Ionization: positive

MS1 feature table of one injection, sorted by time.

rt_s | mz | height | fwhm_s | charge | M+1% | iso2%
130 | 130.051 | 1.0e1 | 10 | - | - | -
130 | 204.077 | 7.1e0 | 5 | - | - | -
131 | 130.971 | 3.7e1 | 10 | - | - | -
131 | 149.055 | 7.1e0 | 5 | - | - | -
131 | 182.991 | 7.6e0 | 6 | - | - | -
132 | 347.209 | 1.4e1 | 4 | - | - | -
133 | 173.085 | 8.1e0 | 4 | - | - | -
134 | 149.956 | 6.1e0 | 3 | - | - | -
135 | 120.086 | 1.1e1 | 5 | - | - | -
135 | 145.058 | 1.0e1 | 2 | - | - | -
135 | 156.983 | 5.4e0 | 4 | - | - | -
135 | 151.101 | 2.5e1 | 5 | - | - | -
135 | 191.087 | 1.2e1 | 3 | - | - | -
135 | 163.066 | 5.1e0 | 4 | - | - | -
136 | 151.094 | 2.6e1 | 4 | - | - | -
136 | 113.966 | 4.2e1 | 3 | - | - | -
136 | 121.029 | 1.6e1 | 2 | - | - | -
136 | 154.969 | 6.1e0 | 6 | - | - | -
137 | 253.124 | 2.7e1 | 4 | - | - | -
137 | 186.963 | 1.6e1 | 6 | - | - | -
138 | 189.129 | 7.9e1 | 2 | - | - | -
138 | 534.157 | 1.3e1 | 5 | - | - | -
138 | 428.272 | 4.1e0 | 4 | - | - | -
139 | 388.223 | 4.1e1 | 2 | - | - | -
139 | 147.086 | 1.0e1 | 5 | - | - | -
139 | 202.961 | 6.1e0 | 7 | - | - | -
139 | 128.955 | 4.7e1 | 9 | - | - | -
139 | 508.203 | 5.1e0 | 4 | - | - | -
140 | 145.931 | 1.4e1 | 4 | - | - | -
141 | 114.096 | 5.1e0 | 5 | - | - | -
141 | 158.968 | 7.6e1 | 22 | - | - | -
141 | 227.103 | 8.1e0 | 6 | - | - | -
142 | 203.067 | 1.1e1 | 4 | - | - | -
142 | 293.106 | 1.1e1 | 4 | - | - | -
142 | 112.017 | 9.3e0 | 6 | - | - | -
142 | 110.021 | 7.1e0 | 6 | - | - | -
143 | 217.160 | 9.3e1 | 4 | - | - | -
143 | 115.974 | 9.1e0 | 2 | - | - | -
143 | 149.953 | 7.1e0 | 4 | - | - | -
143 | 431.228 | 4.1e0 | 5 | - | - | -
143 | 120.076 | 1.2e1 | 6 | - | - | -
144 | 114.975 | 1.0e1 | 3 | - | - | -
144 | 184.978 | 6.1e0 | 9 | - | - | -
145 | 121.091 | 2.6e1 | 4 | - | - | -
145 | 153.050 | 6.0e0 | 4 | - | - | -
145 | 387.063 | 5.1e0 | 4 | - | - | -
146 | 375.188 | 2.0e1 | 5 | - | - | -
148 | 100.512 | 6.1e0 | 8 | - | - | -
148 | 138.975 | 4.1e0 | 5 | - | - | -
148 | 449.200 | 3.0e0 | 5 | - | - | -
149 | 157.997 | 6.9e0 | 3 | - | - | -
149 | 187.096 | 6.1e0 | 3 | - | - | -
149 | 132.108 | 5.1e0 | 6 | - | - | -
149 | 141.961 | 3.7e1 | 6 | - | - | -
149 | 116.076 | 2.6e1 | 5 | - | - | -
149 | 614.905 | 9.1e0 | 4 | - | - | -
150 | 128.954 | 4.5e1 | 12 | - | - | -
150 | 130.047 | 1.1e1 | 7 | - | - | -
150 | 114.073 | 7.5e0 | 5 | - | - | -
150 | 570.115 | 4.1e0 | 5 | - | - | -
151 | 113.968 | 4.8e1 | 3 | - | - | -
151 | 127.033 | 6.1e0 | 5 | - | - | -
152 | 202.953 | 5.1e0 | 5 | - | - | -
152 | 131.053 | 1.2e2 | 4 | - | - | -
152 | 112.955 | 1.1e1 | 5 | - | - | -
152 | 132.108 | 5.1e0 | 6 | - | - | -
153 | 149.061 | 4.2e1 | 5 | - | - | -
155 | 348.180 | 2.7e1 | 4 | - | - | -
155 | 461.190 | 4.1e0 | 5 | - | - | -
155 | 363.194 | 8.6e0 | 4 | - | - | -
156 | 434.164 | 8.3e1 | 7 | - | - | -
156 | 130.973 | 5.0e1 | 21 | - | - | -
156 | 141.985 | 1.3e1 | 4 | - | - | -
156 | 338.105 | 5.7e1 | 5 | - | - | -
156 | 295.138 | 3.0e1 | 5 | - | - | -
156 | 452.186 | 2.7e1 | 3 | - | - | -
156 | 316.196 | 8.1e0 | 5 | - | - | -
156 | 143.951 | 5.3e0 | 5 | - | - | -
157 | 110.018 | 4.1e0 | 5 | - | - | -
158 | 155.038 | 5.2e1 | 3 | - | - | -
158 | 132.107 | 1.8e1 | 4 | - | - | -
158 | 204.147 | 1.5e1 | 2 | - | - | -
158 | 450.191 | 4.1e0 | 3 | - | - | -
159 | 185.121 | 8.4e0 | 5 | - | - | -
159 | 195.129 | 4.2e1 | 2 | - | - | -
160 | 165.062 | 5.3e1 | 5 | - | - | -
160 | 147.060 | 9.9e0 | 3 | - | - | -
160 | 117.934 | 5.9e0 | 4 | - | - | -
160 | 434.206 | 7.1e0 | 5 | - | - | -
161 | 110.022 | 1.0e1 | 3 | - | - | -
161 | 100.508 | 6.1e0 | 5 | - | - | -
162 | 102.093 | 7.1e0 | 4 | - | - | -
162 | 422.166 | 8.8e1 | 5 | - | - | -
162 | 130.968 | 4.4e1 | 7 | - | - | -
162 | 169.990 | 9.1e0 | 6 | - | - | -
162 | 408.180 | 7.1e0 | 4 | - | - | -
163 | 201.130 | 3.7e1 | 4 | - | - | -
163 | 111.985 | 1.1e1 | 8 | - | - | -
163 | 158.010 | 6.1e0 | 4 | - | - | -
164 | 141.966 | 4.1e1 | 11 | - | - | -
164 | 116.074 | 1.1e1 | 5 | - | - | -
164 | 166.078 | 7.1e0 | 4 | - | - | -
164 | 111.020 | 1.9e1 | 8 | - | - | -
165 | 147.055 | 7.1e0 | 4 | - | - | -
165 | 171.034 | 4.7e1 | 3 | - | - | -
165 | 348.194 | 1.2e1 | 4 | - | - | -
166 | 516.239 | 4.9e1 | 4 | - | - | -
166 | 185.132 | 1.7e1 | 3 | - | - | -
166 | 487.233 | 3.0e0 | 4 | - | - | -
166 | 169.983 | 7.1e0 | 4 | - | - | -
167 | 449.233 | 2.2e1 | 3 | - | - | -
168 | 104.109 | 7.1e0 | 3 | - | - | -
168 | 120.072 | 6.1e0 | 3 | - | - | -
168 | 310.096 | 5.9e0 | 3 | - | - | -
168 | 156.971 | 5.1e0 | 5 | - | - | -
170 | 137.068 | 6.1e0 | 5 | - | - | -
170 | 155.079 | 1.1e1 | 3 | - | - | -
170 | 142.978 | 7.7e0 | 5 | - | - | -
171 | 199.074 | 1.1e1 | 4 | - | - | -
171 | 107.063 | 6.7e0 | 3 | - | - | -
171 | 171.150 | 5.9e0 | 6 | - | - | -
171 | 565.269 | 4.1e0 | 4 | - | - | -
172 | 147.046 | 5.1e0 | 5 | - | - | -
173 | 157.028 | 6.3e0 | 4 | - | - | -
173 | 117.962 | 5.3e0 | 5 | - | - | -
174 | 128.955 | 4.1e1 | 5 | - | - | -
175 | 158.968 | 8.6e1 | 28 | - | - | -
175 | 141.967 | 4.5e1 | 3 | - | - | -
175 | 124.038 | 3.0e1 | 3 | - | - | -
175 | 112.958 | 1.2e1 | 6 | - | - | -
176 | 114.077 | 9.5e0 | 4 | - | - | -
176 | 135.102 | 5.5e1 | 4 | - | - | -
176 | 213.165 | 1.7e1 | 5 | - | - | -
177 | 417.234 | 2.3e1 | 3 | - | - | -
177 | 114.086 | 1.2e1 | 6 | - | - | -
177 | 229.161 | 4.4e1 | 7 | - | - | -
178 | 183.002 | 1.1e1 | 4 | - | - | -
178 | 111.022 | 2.5e1 | 3 | - | - | -
178 | 112.962 | 9.1e0 | 9 | - | - | -
179 | 130.970 | 4.8e1 | 9 | - | - | -
179 | 111.987 | 1.1e1 | 5 | - | - | -
179 | 458.248 | 1.1e1 | 4 | - | - | -
179 | 100.508 | 8.1e0 | 6 | - | - | -
180 | 146.062 | 2.0e1 | 5 | - | - | -
181 | 141.955 | 2.2e1 | 3 | - | - | -
181 | 149.049 | 1.3e1 | 4 | - | - | -
181 | 117.963 | 5.3e0 | 5 | - | - | -
182 | 136.064 | 1.6e1 | 4 | - | - | -
182 | 757.154 | 7.1e0 | 4 | - | - | -
182 | 101.047 | 7.1e0 | 5 | - | - | -
183 | 588.255 | 1.3e1 | 4 | - | - | -
183 | 115.972 | 1.0e1 | 4 | - | - | -
183 | 102.087 | 8.1e0 | 4 | - | - | -
183 | 536.264 | 4.1e0 | 5 | - | - | -
184 | 114.978 | 1.4e1 | 7 | - | - | -
184 | 450.146 | 2.2e1 | 4 | - | - | -
185 | 128.958 | 4.5e1 | 10 | - | - | -
185 | 115.085 | 6.1e0 | 2 | - | - | -
186 | 229.163 | 1.1e2 | 7 | - | - | -
186 | 141.962 | 4.1e1 | 9 | - | - | -
186 | 116.075 | 1.8e1 | 6 | - | - | -
186 | 143.975 | 5.1e0 | 5 | - | - | -
187 | 130.972 | 4.9e1 | 6 | - | - | -
187 | 361.222 | 1.2e1 | 4 | - | - | -
187 | 182.972 | 9.0e0 | 3 | - | - | -
188 | 114.075 | 1.2e1 | 7 | - | - | -
188 | 159.963 | 8.3e0 | 4 | - | - | -
188 | 169.979 | 8.1e0 | 4 | - | - | -
189 | 111.025 | 2.6e1 | 6 | - | - | -
190 | 136.072 | 4.1e0 | 4 | - | - | -
191 | 159.094 | 3.7e1 | 3 | - | - | -
191 | 338.151 | 7.8e0 | 4 | - | - | -
193 | 406.148 | 8.7e1 | 4 | - | - | -
193 | 361.149 | 5.1e0 | 6 | - | - | -
193 | 237.128 | 6.6e1 | 5 | - | - | -
194 | 128.955 | 4.3e1 | 8 | - | - | -
194 | 599.167 | 3.3e1 | 3 | - | - | -
195 | 113.967 | 5.4e1 | 43 | - | - | -
195 | 743.222 | 3.3e1 | 5 | - | - | -
195 | 111.025 | 2.5e1 | 4 | - | - | -
196 | 111.980 | 1.1e1 | 5 | - | - | -
196 | 613.143 | 5.1e0 | 5 | - | - | -
197 | 158.966 | 8.4e1 | 8 | - | - | -
197 | 277.124 | 6.0e1 | 3 | - | - | -
197 | 473.228 | 5.1e0 | 4 | - | - | -
198 | 374.226 | 4.2e1 | 4 | - | - | -
199 | 114.087 | 1.2e1 | 6 | - | - | -
199 | 213.085 | 2.0e1 | 4 | - | - | -
200 | 757.246 | 6.3e1 | 4 | - | - | -
200 | 730.215 | 3.1e1 | 4 | - | - | -
201 | 757.231 | 5.6e1 | 3 | - | - | -
201 | 141.966 | 4.2e1 | 6 | - | - | -
201 | 128.956 | 4.6e1 | 9 | - | - | -
201 | 112.012 | 1.3e1 | 4 | - | - | -
202 | 112.957 | 1.1e1 | 3 | - | - | -
202 | 599.169 | 1.0e2 | 5 | - | - | -
202 | 581.163 | 6.5e1 | 4 | - | - | -
203 | 448.238 | 4.1e0 | 5 | - | - | -
204 | 130.970 | 4.3e1 | 3 | - | - | -
204 | 111.020 | 3.1e1 | 3 | - | - | -
204 | 611.189 | 7.1e0 | 3 | - | - | -
205 | 114.976 | 9.8e0 | 4 | - | - | -
206 | 155.016 | 7.1e0 | 2 | - | - | -
206 | 155.985 | 3.0e0 | 5 | - | - | -
207 | 115.966 | 9.1e0 | 6 | - | - | -
209 | 113.965 | 5.3e1 | 3 | - | - | -
210 | 613.190 | 2.1e1 | 3 | - | - | -
210 | 110.020 | 1.1e1 | 3 | - | - | -
211 | 130.968 | 5.3e1 | 4 | - | - | -
211 | 158.968 | 9.4e1 | 18 | - | - | -
211 | 111.023 | 3.3e1 | 4 | - | - | -
212 | 586.297 | 1.0e1 | 5 | - | - | -
212 | 102.093 | 9.1e0 | 5 | - | - | -
212 | 116.073 | 8.1e0 | 6 | - | - | -
213 | 702.213 | 1.1e2 | 3 | - | - | -
213 | 127.078 | 9.8e1 | 2 | - | - | -
213 | 744.221 | 2.8e1 | 3 | - | - | -
215 | 113.964 | 4.5e1 | 6 | - | - | -
215 | 159.970 | 9.8e0 | 6 | - | - | -
216 | 675.099 | 1.8e1 | 5 | - | - | -
216 | 1214.224 | 1.1e2 | 3 | 1 | 88 | -
216 | 1163.329 | 8.2e1 | 3 | - | - | -
216 | 585.595 | 2.8e1 | 3 | - | - | -
216 | 596.142 | 1.3e1 | 4 | - | - | -
216 | 458.095 | 9.1e0 | 5 | - | - | -
217 | 110.018 | 1.0e1 | 5 | - | - | -
218 | 141.964 | 4.3e1 | 14 | - | - | -
219 | 727.220 | 6.1e1 | 3 | - | - | -
219 | 114.073 | 8.6e0 | 4 | - | - | -
220 | 293.122 | 3.1e1 | 4 | - | - | -
220 | 411.206 | 4.2e1 | 3 | - | - | -
220 | 221.100 | 1.7e1 | 5 | - | - | -
220 | 186.952 | 1.6e1 | 7 | - | - | -
220 | 487.334 | 1.2e1 | 4 | - | - | -
221 | 147.048 | 5.1e1 | 3 | - | - | -
221 | 667.312 | 7.1e0 | 3 | - | - | -
222 | 773.228 | 9.5e1 | 4 | - | - | -
222 | 401.172 | 9.1e1 | 3 | - | - | -
222 | 774.250 | 4.3e1 | 5 | - | - | -
223 | 488.289 | 1.1e1 | 3 | - | - | -
224 | 113.967 | 5.9e1 | 8 | - | - | -
224 | 128.954 | 4.3e1 | 5 | - | - | -
224 | 158.967 | 9.1e1 | 7 | - | - | -
227 | 1217.221 | 5.5e1 | 2 | - | - | -
227 | 565.150 | 3.6e1 | 4 | - | - | -
227 | 1763.332 | 3.2e1 | 4 | 1 | 78 | -
227 | 159.112 | 1.7e1 | 4 | - | - | -
227 | 607.094 | 1.5e1 | 4 | - | - | -
228 | 1183.297 | 7.2e1 | 6 | - | - | -
228 | 634.075 | 6.2e1 | 3 | - | - | -
228 | 423.177 | 1.8e1 | 2 | - | - | -
228 | 677.080 | 8.1e0 | 4 | - | - | -
228 | 461.106 | 3.9e1 | 6 | - | - | -
228 | 562.137 | 1.4e1 | 4 | - | - | -
229 | 682.071 | 2.0e1 | 3 | - | - | -
229 | 177.060 | 5.5e1 | 2 | - | - | -
229 | 130.969 | 3.3e1 | 4 | - | - | -
230 | 207.070 | 8.6e1 | 3 | - | - | -
230 | 128.953 | 3.0e1 | 4 | - | - | -
231 | 130.973 | 2.8e1 | 2 | - | - | -
231 | 110.027 | 1.1e1 | 5 | - | - | -
231 | 564.159 | 1.1e2 | 4 | - | - | -
231 | 635.073 | 7.7e1 | 7 | - | - | -
231 | 1794.271 | 3.3e1 | 3 | - | - | -
231 | 263.146 | 1.4e1 | 4 | - | - | -
231 | 1212.165 | 9.1e0 | 4 | - | - | -
232 | 599.643 | 2.7e1 | 3 | - | - | -
233 | 548.150 | 6.9e1 | 3 | - | - | -
233 | 128.962 | 2.8e1 | 3 | - | - | -
233 | 139.028 | 1.2e1 | 5 | - | - | -
233 | 114.075 | 1.0e1 | 5 | - | - | -
233 | 115.970 | 8.1e0 | 4 | - | - | -
234 | 458.233 | 9.6e1 | 3 | - | - | -
235 | 233.091 | 8.2e1 | 4 | - | - | -
235 | 629.189 | 2.2e1 | 6 | - | - | -
235 | 1276.245 | 6.7e1 | 3 | - | - | -
236 | 1244.308 | 4.2e1 | 2 | - | - | -
236 | 677.134 | 1.6e1 | 3 | - | - | -
236 | 580.137 | 2.3e1 | 7 | - | - | -
237 | 640.285 | 7.7e1 | 2 | - | - | -
239 | 552.304 | 6.8e1 | 4 | - | - | -
239 | 113.966 | 5.3e1 | 8 | - | - | -
239 | 141.960 | 4.2e1 | 5 | - | - | -
239 | 423.210 | 1.7e1 | 5 | - | - | -
239 | 617.213 | 9.8e0 | 4 | - | - | -
240 | 644.254 | 1.9e1 | 4 | - | - | -
242 | 128.956 | 3.9e1 | 8 | - | - | -
242 | 110.023 | 1.0e1 | 5 | - | - | -
242 | 111.019 | 3.1e1 | 6 | - | - | -
243 | 1186.231 | 2.0e1 | 3 | - | - | -
244 | 567.636 | 4.8e1 | 5 | - | - | -
245 | 437.995 | 1.1e2 | 4 | - | - | -
245 | 1407.188 | 9.1e1 | 2 | - | - | -
245 | 434.020 | 9.0e1 | 4 | - | - | -
246 | 435.007 | 1.7e1 | 4 | - | - | -
246 | 130.973 | 3.4e1 | 4 | - | - | -
247 | 128.954 | 3.2e1 | 7 | - | - | -
247 | 151.044 | 1.1e2 | 3 | - | - | -
249 | 502.281 | 1.9e1 | 3 | - | - | -
249 | 902.167 | 1.5e1 | 4 | - | - | -
249 | 1693.392 | 8.3e1 | 3 | - | - | -
249 | 618.078 | 8.2e1 | 3 | - | - | -
249 | 610.265 | 7.9e1 | 6 | - | - | -
249 | 1151.299 | 7.2e1 | 2 | - | - | -
249 | 619.077 | 6.4e1 | 3 | - | - | -
249 | 1746.289 | 3.2e1 | 3 | - | - | -
250 | 1183.232 | 7.6e1 | 3 | - | - | -
250 | 569.986 | 2.0e1 | 5 | - | - | -
250 | 644.295 | 2.5e1 | 2 | - | - | -
251 | 613.168 | 2.4e1 | 5 | - | - | -
251 | 181.057 | 7.2e1 | 2 | - | - | -
252 | 577.154 | 5.5e1 | 4 | - | - | -
252 | 159.107 | 5.0e1 | 3 | - | - | -
252 | 692.121 | 1.5e1 | 4 | - | - | -
253 | 177.059 | 3.2e1 | 3 | - | - | -
253 | 145.927 | 5.1e0 | 6 | - | - | -
254 | 643.153 | 2.1e1 | 4 | - | - | -
255 | 582.188 | 1.1e1 | 4 | - | - | -
255 | 112.011 | 1.8e1 | 6 | - | - | -
257 | 1211.300 | 6.3e1 | 3 | 1 | 87 | -
257 | 918.376 | 4.3e1 | 4 | - | - | -
257 | 633.126 | 5.5e1 | 3 | - | - | -
258 | 594.156 | 4.9e1 | 2 | - | - | -
259 | 540.186 | 1.4e1 | 3 | - | - | -
260 | 112.018 | 1.5e1 | 5 | - | - | -
260 | 679.900 | 8.1e0 | 4 | - | - | -
260 | 111.023 | 3.4e1 | 4 | - | - | -
260 | 609.308 | 2.9e1 | 4 | - | - | -
260 | 102.093 | 7.1e0 | 6 | - | - | -
261 | 130.970 | 4.9e1 | 14 | - | - | -
261 | 141.965 | 4.7e1 | 15 | - | - | -
261 | 114.970 | 1.0e1 | 3 | - | - | -
261 | 111.020 | 2.8e1 | 4 | - | - | -
262 | 395.101 | 9.1e1 | 3 | - | - | -
262 | 593.153 | 5.2e1 | 3 | - | - | -
262 | 799.118 | 2.1e1 | 4 | - | - | -
263 | 105.035 | 1.1e2 | 3 | - | - | -
263 | 779.201 | 1.0e2 | 4 | - | - | -
263 | 811.131 | 1.0e2 | 4 | - | - | -
263 | 147.048 | 3.4e1 | 2 | - | - | -
263 | 665.080 | 2.3e1 | 7 | - | - | -
265 | 801.201 | 9.4e1 | 3 | - | - | -
266 | 1302.281 | 9.2e1 | 4 | - | - | -
266 | 785.208 | 6.4e1 | 4 | - | - | -
266 | 421.064 | 1.5e1 | 5 | - | - | -
267 | 128.951 | 4.1e1 | 6 | - | - | -
267 | 111.023 | 2.9e1 | 4 | - | - | -
268 | 737.102 | 1.2e2 | 4 | - | - | -
268 | 577.167 | 4.3e1 | 4 | - | - | -
268 | 612.165 | 3.3e1 | 4 | - | - | -
269 | 579.176 | 1.1e2 | 6 | - | - | -
269 | 374.230 | 6.1e1 | 2 | - | - | -
270 | 158.966 | 9.8e1 | 19 | - | - | -
270 | 127.039 | 1.0e1 | 7 | - | - | -
271 | 141.964 | 4.1e1 | 4 | - | - | -
272 | 112.960 | 1.2e1 | 7 | - | - | -
272 | 699.155 | 3.9e1 | 4 | - | - | -
272 | 578.160 | 1.7e1 | 5 | - | - | -
273 | 711.182 | 3.2e1 | 3 | - | - | -
273 | 373.159 | 8.1e0 | 3 | - | - | -
274 | 423.132 | 7.8e1 | 4 | - | - | -
274 | 111.022 | 3.9e1 | 3 | - | - | -
274 | 439.106 | 1.9e1 | 4 | - | - | -
274 | 128.956 | 4.5e1 | 19 | - | - | -
274 | 235.181 | 1.9e1 | 4 | - | - | -
274 | 110.021 | 1.3e1 | 11 | - | - | -
275 | 461.780 | 5.4e1 | 3 | - | - | -
276 | 578.171 | 2.6e1 | 3 | - | - | -
277 | 128.960 | 4.3e1 | 6 | - | - | -
277 | 107.072 | 2.6e1 | 2 | - | - | -
278 | 607.190 | 2.4e1 | 4 | - | - | -
278 | 182.979 | 9.6e0 | 3 | - | - | -
279 | 611.165 | 5.6e1 | 4 | - | - | -
279 | 358.143 | 8.8e1 | 5 | - | - | -
280 | 137.061 | 6.2e1 | 4 | - | - | -
280 | 186.961 | 2.4e1 | 5 | - | - | -
280 | 344.256 | 3.2e1 | 3 | - | - | -
281 | 165.061 | 8.7e1 | 4 | - | - | -
281 | 111.020 | 2.9e1 | 3 | - | - | -
281 | 100.510 | 6.3e0 | 4 | - | - | -
283 | 263.092 | 3.0e1 | 4 | - | - | -
283 | 736.896 | 1.3e1 | 4 | - | - | -
284 | 557.169 | 6.6e1 | 4 | - | - | -
284 | 141.967 | 4.2e1 | 6 | - | - | -
284 | 111.021 | 4.0e1 | 6 | - | - | -
284 | 287.063 | 3.9e1 | 3 | - | - | -
284 | 735.907 | 3.1e1 | 4 | - | - | -
284 | 831.249 | 9.8e1 | 4 | - | - | -
284 | 316.054 | 2.2e1 | 5 | - | - | -
285 | 158.964 | 9.6e1 | 5 | - | - | -
285 | 112.965 | 1.7e1 | 3 | - | - | -
286 | 343.128 | 2.6e1 | 3 | - | - | -
286 | 110.017 | 1.6e1 | 4 | - | - | -
287 | 141.963 | 4.4e1 | 10 | - | - | -
287 | 114.972 | 1.1e1 | 10 | - | - | -
287 | 145.931 | 1.1e1 | 4 | - | - | -
288 | 158.969 | 9.8e1 | 21 | - | - | -
288 | 577.161 | 1.1e2 | 10 | - | - | -
289 | 130.966 | 4.9e1 | 7 | - | - | -
289 | 186.962 | 3.4e1 | 7 | - | - | -
